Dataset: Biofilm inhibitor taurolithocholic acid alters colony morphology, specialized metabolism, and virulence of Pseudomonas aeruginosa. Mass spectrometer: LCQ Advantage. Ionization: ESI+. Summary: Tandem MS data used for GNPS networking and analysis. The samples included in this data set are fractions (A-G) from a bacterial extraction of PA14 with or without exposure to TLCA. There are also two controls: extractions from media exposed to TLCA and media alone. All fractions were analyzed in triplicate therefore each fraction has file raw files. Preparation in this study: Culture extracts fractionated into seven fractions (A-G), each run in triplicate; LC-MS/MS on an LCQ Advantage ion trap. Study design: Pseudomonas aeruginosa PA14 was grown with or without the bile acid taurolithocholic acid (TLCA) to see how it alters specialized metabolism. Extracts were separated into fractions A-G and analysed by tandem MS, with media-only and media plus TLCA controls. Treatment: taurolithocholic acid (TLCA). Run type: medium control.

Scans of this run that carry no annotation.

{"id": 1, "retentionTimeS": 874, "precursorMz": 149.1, "msms": [[116.6, 100], [134.6, 56], [129.7, 11], [93.0, 11], [101.9, 5], [115.3, 5], [89.9, 3]]}

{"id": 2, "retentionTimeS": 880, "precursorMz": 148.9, "msms": [[116.6, 100], [129.8, 17], [134.3, 14], [130.7, 4], [131.8, 2], [104.9, 2]]}

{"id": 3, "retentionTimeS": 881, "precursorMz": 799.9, "msms": [[534.2, 100], [701.0, 62], [753.2, 44], [615.1, 29], [720.0, 19], [653.0, 19], [705.1, 12], [324.0, 9], [669.3, 8], [691.2, 6], [624.1, 4], [776.9, 3]]}

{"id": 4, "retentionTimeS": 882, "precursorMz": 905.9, "msms": [[428.8, 100], [358.4, 54], [355.0, 42], [325.2, 19], [372.5, 17], [356.5, 10], [460.7, 10], [284.4, 7], [282.4, 7], [389.1, 7], [266.8, 6], [904.3, 6], [340.9, 5], [341.8, 5], [338.2, 4], [281.0, 4], [368.8, 4], [297.6, 4], [520.2, 3], [399.3, 3], [370.8, 3], [400.7, 3], [326.8, 3], [301.0, 3], [268.9, 2], [468.7, 2], [295.1, 2], [575.8, 2]]}

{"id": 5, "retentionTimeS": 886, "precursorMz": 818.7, "msms": [[797.3, 100], [659.7, 75], [738.2, 72], [662.7, 63], [766.2, 61], [786.3, 54], [772.1, 50], [635.6, 50], [704.5, 47], [623.2, 38], [774.3, 36], [577.7, 34], [790.4, 25], [798.2, 24], [703.0, 23], [757.4, 21], [673.2, 20], [776.2, 7]]}

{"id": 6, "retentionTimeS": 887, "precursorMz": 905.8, "msms": [[428.8, 100], [358.5, 82], [298.7, 23], [354.8, 23], [340.9, 17], [324.9, 15], [460.3, 8], [372.7, 8], [357.1, 7], [342.3, 6], [817.6, 6], [740.8, 6], [268.9, 5], [446.4, 5], [905.7, 5], [281.3, 5], [502.9, 5], [357.8, 4], [705.6, 4], [547.9, 4], [662.1, 4], [284.6, 3], [776.2, 3], [514.2, 3], [266.9, 2], [861.5, 2], [328.8, 2]]}

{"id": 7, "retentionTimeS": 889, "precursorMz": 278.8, "msms": [[149.0, 100], [204.8, 95], [166.7, 45], [204.1, 35], [205.6, 16], [180.6, 15], [163.0, 14], [148.0, 12], [156.6, 11], [261.1, 10], [263.9, 10], [236.1, 6], [165.7, 5], [197.0, 4], [150.8, 3]]}

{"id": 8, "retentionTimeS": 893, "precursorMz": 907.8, "msms": [[429.8, 100], [358.7, 88], [428.8, 81], [354.9, 50], [298.7, 33], [355.9, 28], [358.0, 27], [359.6, 25], [325.0, 21], [284.6, 21], [372.5, 21], [342.0, 14], [430.9, 14], [356.9, 13], [341.0, 12], [489.7, 11], [360.6, 10], [344.5, 9], [343.5, 7], [503.9, 7], [428.2, 7], [387.7, 7], [301.0, 6], [505.0, 6], [311.9, 6], [342.7, 6], [579.0, 5], [299.3, 5]]}

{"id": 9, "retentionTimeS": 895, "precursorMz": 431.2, "msms": [[401.1, 100], [402.6, 96], [384.8, 89], [339.8, 71], [358.5, 56], [431.0, 51], [416.1, 38], [318.3, 31], [391.3, 30], [373.6, 29], [387.1, 26], [324.8, 23], [400.4, 22], [423.1, 20], [387.7, 20], [368.7, 18], [312.2, 17], [372.0, 16], [302.5, 15], [360.8, 14], [274.8, 11], [238.7, 10], [305.7, 10], [398.3, 10], [298.5, 10], [256.8, 10], [326.5, 8], [228.8, 6]]}

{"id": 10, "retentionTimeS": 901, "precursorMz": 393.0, "msms": [[149.1, 100], [150.0, 50], [279.8, 44], [166.8, 43], [278.9, 34], [167.8, 28], [261.5, 15], [113.8, 7], [260.2, 7], [260.9, 5], [162.9, 3], [148.4, 3], [280.7, 3], [150.9, 3], [168.7, 3]]}

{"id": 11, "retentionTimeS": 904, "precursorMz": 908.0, "msms": [[428.8, 100], [429.8, 98], [358.6, 69], [354.9, 43], [325.0, 35], [355.9, 32], [430.8, 30], [359.5, 19], [502.8, 19], [372.7, 18], [342.2, 13], [446.5, 13], [340.9, 12], [356.8, 12], [298.2, 12], [373.6, 12], [284.8, 9], [357.9, 9], [460.1, 9], [280.7, 8], [343.1, 8], [283.9, 6], [360.6, 6], [387.5, 6], [326.0, 6], [327.4, 6], [503.8, 6], [390.3, 4]]}

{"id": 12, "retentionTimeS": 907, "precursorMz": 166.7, "msms": [[148.9, 100], [119.7, 29], [133.7, 20], [120.9, 19], [152.5, 14], [96.8, 8], [124.6, 7], [106.9, 6], [166.7, 6], [130.7, 4], [104.7, 4], [147.7, 4], [134.5, 3], [146.4, 2]]}

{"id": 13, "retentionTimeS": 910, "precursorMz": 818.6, "msms": [[421.6, 100], [664.3, 50], [317.0, 46], [459.7, 41], [732.9, 40], [515.1, 38], [280.6, 34], [791.2, 28], [418.6, 22], [506.9, 19], [758.0, 12], [772.8, 4]]}

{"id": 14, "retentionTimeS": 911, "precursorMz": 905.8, "msms": [[428.8, 100], [358.4, 51], [354.9, 26], [325.1, 21], [372.5, 14], [340.7, 14], [502.6, 10], [386.5, 9], [601.0, 8], [294.9, 7], [904.3, 6], [298.6, 5], [414.7, 5], [529.4, 5], [352.0, 5], [459.3, 4], [460.6, 4], [312.6, 4], [342.1, 4], [829.2, 4], [266.5, 3], [284.5, 3], [297.8, 3], [576.9, 3], [462.9, 3], [281.0, 2]]}

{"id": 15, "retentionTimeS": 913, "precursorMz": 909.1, "msms": [[430.8, 100], [428.8, 80], [429.8, 73], [358.6, 60], [360.5, 58], [356.8, 50], [354.8, 45], [359.6, 37], [372.5, 31], [357.9, 28], [342.1, 22], [355.8, 19], [282.8, 13], [373.6, 13], [431.9, 12], [299.6, 12], [343.3, 11], [325.0, 11], [327.0, 11], [447.4, 10], [448.9, 9], [596.1, 8], [300.4, 8], [313.6, 8], [577.9, 8], [314.6, 7], [374.8, 7], [298.4, 7]]}

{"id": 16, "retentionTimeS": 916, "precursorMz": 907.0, "msms": [[428.8, 100], [358.4, 64], [354.9, 45], [429.8, 21], [359.5, 15], [372.6, 11], [325.1, 10], [356.5, 10], [342.6, 9], [355.8, 9], [386.5, 9], [298.6, 6], [312.5, 6], [370.9, 6], [460.4, 6], [655.9, 6], [502.8, 5], [461.9, 5], [385.8, 4], [281.0, 3], [326.1, 3], [888.5, 3], [327.4, 3], [341.0, 3], [297.9, 3], [266.8, 2], [284.8, 2], [295.0, 2]]}

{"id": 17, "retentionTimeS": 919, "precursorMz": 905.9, "msms": [[428.8, 100], [358.4, 55], [284.8, 20], [354.9, 19], [298.6, 18], [356.5, 12], [325.0, 9], [296.9, 7], [372.5, 6], [340.6, 6], [460.6, 5], [385.7, 5], [519.1, 5], [344.6, 4], [576.3, 4], [705.2, 4], [636.3, 4], [389.9, 4], [269.0, 3], [712.4, 3], [357.2, 2], [459.1, 2], [342.8, 2], [312.6, 2], [905.6, 2]]}

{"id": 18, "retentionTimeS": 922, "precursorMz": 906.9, "msms": [[428.8, 100], [354.9, 42], [358.5, 35], [372.5, 14], [429.9, 14], [325.1, 11], [357.8, 9], [284.7, 8], [340.9, 6], [342.6, 6], [312.8, 5], [502.5, 4], [298.6, 4], [373.6, 4], [359.5, 4], [266.9, 4], [389.9, 4], [368.7, 4], [432.6, 4], [356.9, 3], [294.9, 3], [356.1, 3], [326.0, 3], [344.6, 3], [414.4, 2], [299.5, 2]]}

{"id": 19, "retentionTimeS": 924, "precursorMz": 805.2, "msms": [[414.1, 100], [413.1, 99], [586.0, 19], [432.3, 18], [758.5, 12], [642.6, 10], [805.5, 8], [776.3, 7], [661.8, 6], [546.3, 6], [663.4, 4], [693.3, 4], [301.9, 4], [801.8, 4], [803.7, 3], [787.4, 2], [773.5, 2]]}

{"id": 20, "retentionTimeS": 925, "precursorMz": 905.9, "msms": [[428.8, 100], [358.5, 35], [355.0, 30], [298.6, 13], [325.1, 11], [340.8, 10], [372.6, 9], [502.8, 9], [341.7, 7], [386.5, 6], [842.0, 6], [354.3, 6], [775.7, 4], [495.1, 4], [526.2, 4], [865.8, 4], [418.4, 4], [385.8, 3], [268.7, 3], [887.8, 2], [267.1, 2], [282.4, 2]]}

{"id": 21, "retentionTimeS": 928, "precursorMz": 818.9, "msms": [[801.4, 100], [773.0, 34], [282.7, 32], [555.9, 29], [751.1, 26], [781.6, 23], [737.5, 21], [789.0, 18], [427.9, 12], [637.1, 8], [391.3, 4]]}

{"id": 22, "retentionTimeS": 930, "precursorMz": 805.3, "msms": [[414.1, 100], [412.9, 80], [675.3, 10], [772.1, 10], [726.9, 10], [616.5, 10], [706.9, 10], [645.0, 8], [730.4, 8], [492.5, 8], [521.1, 7], [608.5, 6], [760.9, 3], [755.9, 3]]}

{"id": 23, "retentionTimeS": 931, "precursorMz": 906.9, "msms": [[428.8, 100], [358.5, 71], [429.8, 22], [354.8, 22], [372.6, 17], [284.6, 17], [298.6, 15], [355.8, 13], [359.4, 10], [325.0, 10], [340.9, 10], [299.6, 8], [357.6, 7], [545.7, 5], [269.5, 5], [428.2, 5], [342.2, 5], [460.7, 5], [502.8, 4], [386.6, 4], [356.9, 4], [889.8, 4], [280.9, 4], [401.8, 3], [285.8, 3], [343.2, 3], [625.4, 3], [651.8, 2]]}

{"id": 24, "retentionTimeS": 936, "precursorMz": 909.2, "msms": [[430.9, 100], [358.3, 55], [428.8, 54], [359.5, 44], [356.2, 38], [360.5, 28], [341.0, 27], [429.8, 27], [354.9, 26], [327.3, 18], [357.0, 17], [431.8, 15], [372.6, 14], [299.5, 14], [386.5, 12], [298.3, 11], [268.2, 11], [575.5, 11], [300.6, 9], [325.2, 8], [522.6, 8], [374.5, 7], [385.2, 7], [344.4, 7], [748.1, 7], [504.8, 7], [447.8, 7], [593.1, 6]]}

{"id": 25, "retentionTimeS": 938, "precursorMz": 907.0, "msms": [[428.8, 100], [358.4, 73], [354.8, 46], [429.8, 23], [372.7, 19], [325.1, 18], [356.0, 15], [340.7, 13], [359.5, 11], [298.8, 10], [284.6, 8], [386.3, 8], [326.3, 5], [460.6, 5], [294.9, 4], [298.0, 4], [342.5, 4], [312.7, 3], [281.1, 3], [502.5, 3], [693.0, 3], [370.1, 3], [366.7, 3], [282.3, 3], [446.5, 2], [819.1, 2], [299.6, 2], [553.3, 2]]}

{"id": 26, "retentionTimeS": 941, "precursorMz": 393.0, "msms": [[149.0, 100], [279.8, 55], [166.8, 52], [150.0, 45], [278.9, 34], [167.8, 23], [261.4, 15], [260.2, 5], [278.2, 4], [151.0, 4], [280.8, 3], [112.7, 3], [374.7, 3], [168.8, 3], [262.0, 3], [163.0, 2], [345.0, 2]]}

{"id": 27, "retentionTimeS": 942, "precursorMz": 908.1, "msms": [[428.8, 100], [429.9, 97], [358.4, 77], [430.8, 45], [354.8, 37], [359.5, 34], [355.9, 31], [325.2, 28], [298.7, 26], [372.5, 20], [357.5, 15], [387.4, 15], [360.4, 14], [356.9, 14], [503.9, 14], [386.6, 12], [326.1, 9], [341.9, 8], [282.4, 8], [504.7, 7], [460.7, 7], [343.2, 7], [327.1, 6], [371.0, 6], [735.4, 5], [284.5, 5], [269.2, 5], [462.7, 5]]}

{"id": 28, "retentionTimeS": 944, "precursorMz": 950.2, "msms": [[734.4, 100], [920.8, 92], [428.6, 73], [802.1, 67], [749.3, 59], [619.2, 56], [425.0, 46], [861.8, 45], [903.3, 43], [547.2, 39], [917.8, 37], [917.0, 33], [932.0, 31], [463.8, 27], [617.5, 26], [622.4, 26], [558.8, 25], [696.6, 25], [660.6, 23], [560.4, 20], [896.5, 19], [621.2, 18], [333.0, 16], [544.9, 14], [904.3, 12], [948.5, 2]]}

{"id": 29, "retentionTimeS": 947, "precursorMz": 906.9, "msms": [[428.8, 100], [358.6, 62], [354.9, 34], [429.9, 18], [298.6, 14], [325.1, 14], [355.9, 11], [284.7, 10], [357.9, 10], [502.6, 9], [266.8, 8], [281.0, 8], [340.9, 7], [459.6, 7], [326.2, 7], [342.1, 7], [359.6, 5], [386.3, 5], [372.3, 4], [888.0, 4], [264.9, 3], [373.6, 3], [312.5, 3], [313.5, 3], [370.9, 3], [428.0, 3], [547.9, 2], [297.9, 2]]}

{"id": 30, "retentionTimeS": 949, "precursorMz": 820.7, "msms": [[459.8, 100], [366.6, 84], [429.2, 51], [536.3, 50], [698.8, 7], [710.2, 7]]}
